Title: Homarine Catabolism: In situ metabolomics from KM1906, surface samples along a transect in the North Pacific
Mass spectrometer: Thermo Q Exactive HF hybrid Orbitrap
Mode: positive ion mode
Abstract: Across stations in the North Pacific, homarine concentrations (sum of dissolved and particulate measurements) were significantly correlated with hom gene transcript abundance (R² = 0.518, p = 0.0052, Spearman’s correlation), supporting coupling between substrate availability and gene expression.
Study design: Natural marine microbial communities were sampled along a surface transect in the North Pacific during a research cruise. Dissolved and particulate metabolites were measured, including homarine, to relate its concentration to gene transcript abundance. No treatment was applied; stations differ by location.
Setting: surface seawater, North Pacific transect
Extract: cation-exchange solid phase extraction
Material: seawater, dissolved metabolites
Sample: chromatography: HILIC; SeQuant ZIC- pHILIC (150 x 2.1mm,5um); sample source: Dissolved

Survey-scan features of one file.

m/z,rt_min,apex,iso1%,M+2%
148.112,20.38,1.5e4,-,-
227.459,20.38,1.5e4,-,-
143.011,20.40,1.9e4,-,-
73.040,20.41,2.5e4,-,-
136.112,20.43,1.6e4,-,-
77.039,20.44,3.5e4,-,-
279.903,20.44,2.0e4,-,-
453.881,20.44,1.8e4,-,-
153.127,20.44,1.7e4,-,-
185.154,20.44,1.7e4,-,-
323.910,20.44,1.6e4,-,-
279.915,20.44,1.5e4,-,-
274.937,20.46,2.1e4,-,-
412.889,20.46,1.6e4,-,-
102.067,20.48,2.2e4,-,-
140.107,20.48,1.6e4,-,-
216.159,20.48,1.6e4,-,-
381.880,20.49,1.5e4,-,-
227.463,20.51,1.6e4,-,-
153.077,20.54,1.7e4,-,-
506.852,20.55,1.8e4,-,-
423.869,20.55,1.5e4,-,-
266.915,20.55,1.5e4,-,-
317.943,20.59,1.5e4,-,-
109.076,20.60,1.8e4,-,-
165.068,20.60,1.7e4,-,-
249.185,20.60,1.7e4,-,-
173.081,20.60,1.6e4,-,-
170.118,20.60,1.6e4,-,-
157.122,20.60,1.6e4,-,-
453.881,20.60,1.5e4,-,-
502.881,20.62,2.4e4,-,-
127.087,20.62,1.9e4,-,-
440.906,20.62,1.8e4,-,-
340.268,20.62,1.8e4,-,-
316.188,20.62,1.8e4,-,-
195.088,20.62,1.7e4,-,-
404.859,20.62,1.6e4,-,-
242.914,20.63,1.6e4,-,-
316.954,20.63,1.6e4,-,-
